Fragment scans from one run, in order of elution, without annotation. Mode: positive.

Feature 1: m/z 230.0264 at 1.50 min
230.028:999 188.051:113 219.053:73 196.119:66 100.012:65 193.098:65 211.098:62 165.011:61 210.113:61 213.006:61 113.033:59 165.110:57 140.989:54 141.934:54 143.049:54 144.057:54 186.144:53 171.082:49 186.037:49 204.951:49 115.018:47 183.085:47

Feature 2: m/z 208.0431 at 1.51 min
162.033:999 208.044:756 163.036:145 144.022:84 116.024:30 134.037:20

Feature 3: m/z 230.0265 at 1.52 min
230.026:999 166.101:93 114.041:86 81.005:57 208.092:56 144.067:55 106.001:52 175.041:50 86.068:47 131.998:45 168.037:45 215.068:44 114.945:40 131.065:40 175.917:39 188.058:37 186.039:36 201.837:36 204.088:36 206.125:36 209.112:36 220.024:36

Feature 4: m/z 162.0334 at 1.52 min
162.034:999 144.021:183 148.012:104 116.022:57 140.009:36 132.021:35 121.999:34 120.992:29 139.962:29 105.007:28 117.026:27 126.983:26 134.038:24

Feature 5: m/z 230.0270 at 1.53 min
230.026:999 116.045:105 138.034:61 114.039:54 183.070:54 188.051:53 153.070:44 141.935:37 216.006:37 137.997:34 77.007:34 130.025:34 100.083:33 130.051:32 131.024:31 187.085:31 118.060:31 128.939:31 184.078:31 194.971:31 86.065:30 173.017:30

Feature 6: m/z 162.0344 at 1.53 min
162.034:999 144.022:189 134.032:104 148.015:102 116.950:65 116.025:59 105.007:46 158.953:45 139.005:44 140.036:43 147.852:37 119.033:35 122.005:35 135.045:32 107.022:31 148.146:20

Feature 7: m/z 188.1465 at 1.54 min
188.147:999 170.039:119 100.045:85 151.018:85 163.917:77 148.989:75 145.914:73 164.960:71 83.017:67 136.022:58 165.012:58 166.054:57 160.901:50 88.081:46 170.101:46 164.923:40 181.929:40 105.913:38 118.039:37 128.929:37 162.039:37 133.000:36

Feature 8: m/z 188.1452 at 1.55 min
188.146:999 162.033:179 145.907:121 163.917:114 83.018:109 164.006:107 159.947:98 100.963:93 118.016:88 146.038:88 171.133:88 100.053:86 144.020:86 149.016:84 101.912:82 164.078:82 164.038:79 98.946:77 144.060:77 88.083:75 171.079:75 164.915:72

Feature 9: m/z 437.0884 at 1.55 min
230.029:999 256.114:177 290.094:125 378.080:120 110.068:118 184.030:118 260.109:118 307.161:118 390.156:110 181.046:108 340.972:108 288.109:106 252.018:103 256.142:103 287.132:103 410.121:103 163.067:101 324.123:101 310.149:98 233.144:96 333.223:96 352.138:96

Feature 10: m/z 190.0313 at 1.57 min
162.034:999 144.020:160 116.024:143 163.038:95 136.054:87 146.045:77 147.987:72 166.006:70 117.934:64 180.098:64 158.011:62 134.033:57 154.950:52 110.034:49 132.896:48 156.941:48 160.028:48 148.991:46 100.048:45 164.047:42 92.029:40 168.034:40

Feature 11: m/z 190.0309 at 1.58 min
162.033:999 134.035:124 144.022:102 130.978:80 163.033:78 166.005:68 116.029:62 167.953:62 164.051:53 157.015:48 121.053:44 91.026:34 172.058:32 148.994:30 134.062:30 139.037:28 145.048:28 112.963:27 129.992:26 136.028:26 92.018:26 172.929:25

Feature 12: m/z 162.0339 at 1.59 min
162.034:999 144.021:177 116.023:134 134.035:59 117.026:10 119.022:9 133.029:7 135.039:7 89.008:6 148.019:6

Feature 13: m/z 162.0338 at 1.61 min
162.034:999 144.021:259 116.023:118 134.036:68 145.025:14 117.028:10 139.001:6 148.011:5

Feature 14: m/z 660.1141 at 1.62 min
453.056:999 245.993:452 264.004:413 454.059:319 282.018:190 471.064:141 202.001:101 208.042:85 246.995:74 162.032:60 439.067:42 490.998:42 185.063:38 509.024:35 190.025:29 174.001:29 411.081:29 455.066:29 183.987:27 452.102:26 237.005:25 265.004:25

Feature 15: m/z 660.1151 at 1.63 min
453.056:999 245.993:536 264.006:227 201.999:227 454.060:193 208.042:143 471.069:110 282.017:92 162.033:89 246.997:84 199.984:60 455.072:52 283.016:44 190.033:40 174.002:38 470.099:37 359.029:32 472.074:30 220.012:30 238.027:29 472.029:29 257.044:26

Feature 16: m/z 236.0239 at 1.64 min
162.034:999 236.021:474 202.001:203 163.036:173 148.088:99 212.003:97 190.023:87 183.986:83 219.001:79 199.989:73 121.049:72 146.038:72 120.056:68 217.995:67 220.009:67 156.021:66 214.000:59 219.963:59 200.992:58 223.040:58 161.078:57 227.026:57

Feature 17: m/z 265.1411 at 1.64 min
120.055:999 265.139:558 121.058:195 245.994:125 202.003:87 174.001:71 236.020:60 86.064:51 218.102:51 219.130:50 238.019:48 132.072:47 104.025:46 118.059:46 133.072:41 127.019:36 247.058:36 162.031:33 118.998:31 216.103:31 199.984:31 149.039:30

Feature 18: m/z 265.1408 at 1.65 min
120.055:999 265.142:397 121.060:75 245.994:75 204.051:43 219.134:40 104.025:32 174.003:31 201.998:28 203.109:27 221.111:25 246.067:24 145.058:21 205.054:21 215.075:20 239.109:20

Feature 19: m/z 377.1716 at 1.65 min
377.170:999 375.161:118 245.995:80 375.103:34 358.140:34 84.014:33 162.035:30 230.030:29 303.059:29 369.138:29 250.105:27 349.130:26 159.087:26 163.077:25 176.072:25 231.101:25 304.116:25 195.059:25 204.127:25 197.054:24 206.058:24 246.997:24

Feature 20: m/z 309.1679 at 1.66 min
309.172:999 307.152:154 262.103:130 307.119:130 136.968:110 163.102:100 136.052:82 140.059:81 136.088:78 210.117:76 285.131:76 244.084:71 251.076:70 299.183:70 163.037:69 211.125:69 147.020:67 110.041:66 265.103:62 193.966:59 220.010:59 160.073:58

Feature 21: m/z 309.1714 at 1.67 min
309.172:999 245.990:250 191.100:174 101.037:161 83.018:148 143.063:146 209.109:143 292.168:140 272.156:133 207.059:130 221.097:128 279.069:128 137.012:125 160.016:123 290.091:123 300.720:123 265.087:120 144.059:112 129.080:107 163.020:107 168.046:107 180.084:107

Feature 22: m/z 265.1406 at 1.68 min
120.055:999 265.139:322 121.059:107 247.129:50 219.139:48 220.133:32 118.061:31 246.082:30 130.028:25 230.150:24 209.062:23 147.047:22 167.061:22 236.047:21 163.101:20 251.801:20

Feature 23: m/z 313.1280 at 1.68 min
278.091:999 236.078:828 208.080:724 260.078:654 235.093:477 192.085:449 253.103:446 311.155:434 251.130:394 210.098:284 218.066:272 250.095:269 190.068:223 295.112:223 229.107:217 191.072:202 204.082:199 311.186:192 162.068:186 136.052:183 297.104:183 231.094:177

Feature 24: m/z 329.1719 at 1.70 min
329.171:999 229.141:108 320.195:82 169.054:73 184.003:73 327.174:70 116.045:68 213.067:63 147.023:62 84.046:58 226.109:48 243.124:47 240.088:45 223.105:43 162.961:42 154.083:41 295.095:41 85.046:40 219.018:40 239.044:40 136.052:40 199.999:40

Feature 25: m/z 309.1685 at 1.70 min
309.168:999 307.158:188 129.077:133 275.077:108 163.102:101 172.056:99 178.049:84 236.080:84 83.018:78 251.024:76 136.060:71 141.029:69 251.099:69 192.011:65 217.084:65 135.016:62 263.106:62 283.072:62 139.030:61 192.083:58 85.071:57 166.106:57

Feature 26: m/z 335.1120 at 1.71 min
335.112:999 333.140:138 104.029:123 148.067:112 317.103:111 274.118:109 333.162:107 185.058:106 203.122:98 245.112:90 129.080:79 147.091:75 187.078:75 201.044:74 127.031:71 244.912:71 137.001:69 186.147:69 108.997:67 161.043:67 193.100:67 230.130:67

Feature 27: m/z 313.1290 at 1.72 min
236.075:999 253.104:883 278.089:861 313.126:609 260.079:442 192.084:406 235.092:311 208.078:301 277.103:297 250.092:228 218.063:215 279.092:194 296.103:180 210.096:168 237.078:158 311.111:150 295.122:140 209.081:120 162.070:117 311.173:108 261.079:99 297.100:98

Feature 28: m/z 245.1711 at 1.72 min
86.066:999 214.068:178 245.171:141 87.069:138 132.076:97 147.094:97 221.754:75 181.062:65 230.093:65 227.029:56 211.004:55 182.061:54 125.078:53 149.091:50 202.007:49 84.049:45 173.110:45 232.994:45 142.063:45 135.065:44 166.056:40 229.013:40

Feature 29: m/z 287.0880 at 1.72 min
287.089:999 285.158:159 116.044:85 268.100:85 247.132:79 84.049:78 230.066:78 243.158:73 198.049:69 272.076:69 158.067:66 185.086:64 148.989:61 189.052:61 245.077:60 176.874:59 143.095:56 160.051:56 225.148:56 263.122:56 212.086:55 257.101:55

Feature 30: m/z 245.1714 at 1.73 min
86.066:999 245.169:454 199.166:111 129.077:94 132.077:83 229.096:62 214.069:58 84.050:55 230.100:51 149.039:46 130.059:40 166.062:33 173.105:33 222.022:33 120.057:31 147.090:31 209.146:29 169.062:28 235.048:28 190.018:28 200.984:27 84.996:27

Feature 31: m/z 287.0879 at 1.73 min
287.086:999 230.065:136 270.058:136 285.145:108 86.066:102 243.082:101 108.017:95 125.039:77 171.073:75 198.035:75 226.123:71 142.013:70 224.078:69 274.045:62 245.053:59 153.082:55 170.060:54 242.087:53 278.853:53 142.100:52 262.082:49 229.072:48

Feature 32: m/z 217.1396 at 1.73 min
86.066:999 217.140:416 126.065:225 194.044:207 170.098:191 154.069:122 198.104:108 164.023:96 158.077:90 139.002:87 155.098:87 195.952:87 206.063:84 137.006:80 103.009:71 193.096:68 117.999:66 87.069:64 151.003:63 126.022:61 209.094:61 100.049:59

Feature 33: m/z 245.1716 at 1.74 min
86.066:999 245.171:440 199.166:70 214.066:47 129.077:44 147.089:43 87.070:37 130.062:33 132.075:28 229.094:26

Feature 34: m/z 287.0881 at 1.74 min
287.089:999 184.056:134 241.113:110 270.066:110 165.029:95 234.123:89 230.067:81 116.048:69 135.035:69 270.178:69 144.044:68 192.085:65 169.032:58 173.019:58 224.078:58 155.092:57 195.093:57 230.035:57 272.085:56 259.132:54 84.050:53 210.095:53

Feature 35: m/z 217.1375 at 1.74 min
86.066:999 217.136:250 170.099:113 144.059:82 155.018:74 202.026:65 201.052:63 206.069:61 118.993:53 126.065:53 163.014:51 180.997:51 89.921:44 98.067:44 109.075:43 143.068:43 194.029:41 149.018:40 164.029:40 100.048:39 142.995:39 171.020:39

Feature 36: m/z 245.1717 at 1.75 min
86.066:999 245.171:621 129.078:56 132.077:53 199.164:42 87.069:37 214.069:32 229.094:27 149.036:22 149.084:21

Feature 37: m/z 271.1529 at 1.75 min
271.153:999 136.053:70 94.037:46 119.057:34 252.119:34 114.040:30 146.878:28 173.122:28 112.052:28 216.094:26 153.032:25 199.117:25 165.117:24 181.122:23 126.064:23 112.082:22 210.094:22 168.076:21 224.084:21 127.062:21 167.080:20 191.021:20

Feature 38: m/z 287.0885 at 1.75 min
287.090:999 272.082:97 129.086:79 198.065:79 230.065:72 167.064:71 235.040:69 163.057:64 271.069:60 206.109:58 157.039:56 242.067:55 199.020:54 257.234:54 244.080:53 116.043:52 130.027:52 183.060:51 220.033:50 198.036:49 224.068:48 150.016:47

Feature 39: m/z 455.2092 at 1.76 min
195.058:999 223.054:868 322.128:663 116.045:322 437.198:193 340.116:143 384.405:128 410.969:128 294.125:99 224.054:92 133.052:86 197.115:86 235.102:83 238.010:83 453.177:83 292.109:78 323.126:78 380.082:78 170.064:77 192.082:77 362.159:77 308.106:74

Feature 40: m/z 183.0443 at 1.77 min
141.936:999 183.044:828 97.940:751 159.947:426 160.071:216 126.067:174 177.957:171 131.949:156 158.951:149 113.942:136 138.103:121 95.974:112 119.956:112 159.052:104 124.997:99 110.043:97 85.033:92 137.032:92 112.067:89 91.024:87 159.085:84 166.066:84

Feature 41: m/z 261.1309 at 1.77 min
100.047:999 118.059:388 188.052:121 84.052:105 84.014:93 243.061:86 101.031:85 248.078:84 213.094:82 239.036:71 185.046:70 115.031:68 244.081:61 259.129:60 130.042:59 155.990:59 124.053:56 182.007:56 182.067:56 83.055:53 199.076:53 228.044:53

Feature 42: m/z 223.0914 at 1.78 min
223.090:999 123.029:186 176.048:144 162.071:116 112.060:111 142.008:111 159.951:98 206.119:98 184.085:90 101.032:84 122.071:84 180.080:84 182.971:84 96.050:81 160.954:79 111.040:77 152.927:77 85.009:75 94.035:75 121.040:74 199.978:74 149.035:72

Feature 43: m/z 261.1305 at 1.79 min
100.048:999 118.060:565 261.131:509 188.053:159 101.050:83 170.039:73 243.117:71 244.102:66 189.050:60 142.041:58 82.034:57 245.074:57 120.056:53 126.034:50 198.115:50 101.034:49 145.057:49 244.076:49 144.054:46 210.017:44 138.069:38 239.763:37

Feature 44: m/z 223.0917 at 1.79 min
223.092:999 123.030:114 205.079:60 84.932:57 204.056:56 176.044:54 194.064:53 101.031:47 139.015:46 122.033:42 163.072:42 191.017:42 181.014:42 206.110:41 218.990:41 178.103:40 204.078:40 102.064:38 163.998:38 177.006:37 193.047:36 136.064:35

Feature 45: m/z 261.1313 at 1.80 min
100.048:999 118.060:526 261.132:280 101.032:96 245.079:59 119.063:58 101.050:53 188.049:48 86.065:36 201.004:36 187.010:33 215.103:33 239.101:32 146.036:31 170.039:31 175.067:31 156.014:30 84.052:29 259.093:28 199.012:27 245.114:27 148.973:26

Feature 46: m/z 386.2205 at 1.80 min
386.223:999 340.210:214 156.057:151 384.137:125 384.201:93 110.011:80 280.109:73 340.166:71 227.121:67 160.172:66 110.043:63 277.077:63 112.064:51 123.019:51 359.403:51 210.072:49 212.016:49 335.685:49 231.106:47 323.391:47 240.064:46 242.047:46

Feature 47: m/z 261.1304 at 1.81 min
100.047:999 118.060:909 261.129:797 104.027:159 101.032:131 101.050:129 207.066:100 217.094:82 126.030:79 188.051:79 245.080:72 185.066:70 213.053:64 244.105:57 215.116:54 242.073:53 179.007:48 226.036:48 243.121:48 192.071:47 144.047:44 169.042:42

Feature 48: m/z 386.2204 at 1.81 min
386.223:999 340.216:204 110.044:124 384.143:61 111.016:53 156.052:51 195.094:50 217.103:47 366.157:43 184.072:39 143.105:39 128.044:34 204.041:34 271.150:33 383.203:33 169.099:32 372.177:32 143.976:32 268.090:32 341.216:31 203.067:30 232.060:30

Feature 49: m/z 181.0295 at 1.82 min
163.019:999 139.016:399 141.935:200 181.027:185 113.936:124 145.000:124 136.016:109 97.940:100 117.008:99 118.913:90 91.021:77 104.930:67 123.018:67 141.033:67 112.020:60 124.029:60 93.005:58 95.928:55 164.026:55 139.939:53 160.035:53 171.086:53

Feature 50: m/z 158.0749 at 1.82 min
158.074:999 106.965:195 143.047:118 130.042:93 135.921:82 114.945:67 97.943:62 128.931:62 115.027:59 116.950:51 83.019:50 114.007:50 117.028:46 153.933:43 76.974:42 128.034:26

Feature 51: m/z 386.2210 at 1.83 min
386.220:999 156.056:100 340.212:87 110.044:57 384.133:50 384.665:39 348.122:33 368.120:30 213.098:29 84.049:26 369.156:25 370.149:25 229.136:25 369.203:25 217.103:24 376.663:23 384.210:22 274.115:21 341.211:20 307.122:20 169.012:19 322.030:18

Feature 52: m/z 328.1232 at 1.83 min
328.124:999 326.151:142 168.029:134 326.196:134 129.078:103 310.092:95 321.139:94 140.029:89 84.050:87 183.038:81 225.106:78 256.119:78 134.041:77 280.153:76 120.055:74 167.067:73 308.169:70 267.153:69 298.129:69 225.141:67 297.891:67 123.018:63

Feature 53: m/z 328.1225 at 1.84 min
328.121:999 326.169:116 116.047:67 135.019:59 110.999:44 130.061:43 218.050:43 110.044:42 254.131:40 140.029:39 309.119:39 127.016:37 280.146:37 257.103:36 297.171:34 326.123:34 261.027:33 264.076:32 215.124:31 263.147:30 193.004:29 201.028:28

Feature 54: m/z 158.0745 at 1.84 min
158.076:999 143.049:265 106.965:134 144.054:129 107.925:82 129.038:80 133.954:75 116.956:74 140.120:52 130.044:35

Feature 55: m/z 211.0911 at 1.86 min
150.068:999 211.090:802 168.083:381 193.081:207 165.081:179 176.048:162 106.037:152 120.054:139 169.086:100 130.980:74 120.979:70 168.929:68 110.947:67 123.981:67 190.104:67 86.067:65 126.062:65 150.017:65 151.067:65 203.089:65 209.023:65 133.034:62

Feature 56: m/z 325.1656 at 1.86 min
325.165:999 207.096:586 208.097:63 323.156:53 101.031:51 86.067:50 189.083:41 129.076:39 308.122:31 127.016:30 280.151:30 155.046:29 223.080:27 239.105:27 223.128:26 107.035:26 184.014:25 217.083:25 266.089:24 289.101:24 323.101:24 124.012:23

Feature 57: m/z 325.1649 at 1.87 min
325.167:999 207.095:312 208.099:78 189.083:44 225.106:23 316.662:21 84.050:20 323.151:19 146.074:19 86.066:18 120.054:18 136.057:18 309.104:17 162.071:17 280.152:16 130.033:15 323.191:15 323.111:14 188.054:13 265.141:13 226.112:13 277.135:12

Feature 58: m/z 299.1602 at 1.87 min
299.160:999 199.099:66 116.042:54 283.160:49 281.144:48 213.118:47 110.046:42 185.106:37 86.029:36 121.052:34 156.115:33 140.895:31 155.098:31 159.053:29 188.050:29 182.070:29 237.145:28 247.028:28 179.096:26 153.082:25 270.162:25 129.077:24

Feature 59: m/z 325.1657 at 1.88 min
325.166:999 207.095:265 189.084:35 208.099:19 323.150:19 225.107:18 86.066:14 280.154:11 101.030:11 323.102:10 84.051:10 227.128:10 181.076:9 190.086:9 164.053:8 110.044:8 116.045:7 147.071:7 295.167:7 148.059:7 265.142:7 82.033:6

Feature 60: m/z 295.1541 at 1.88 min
136.052:999 295.155:413 137.054:116 119.021:42 84.051:41 121.039:39 91.025:38 278.123:33 132.075:32 154.063:28 129.079:25 175.104:25 152.080:22 149.038:21 178.008:21 163.037:21

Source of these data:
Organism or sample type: Homo sapiens
Instrument: maXis
Study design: Evaluation of a fecal sampling kit by LC-MS, comparing swab storage solutions of 95% versus 100% ethanol. Kit components (swabs, solutions) and solvents were run as blanks alongside human fecal swab samples.
Treatment: storage in 95% ethanol
Material: feces on swab
Data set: 20200205 FecalKit LCMS Evaluation
Accession: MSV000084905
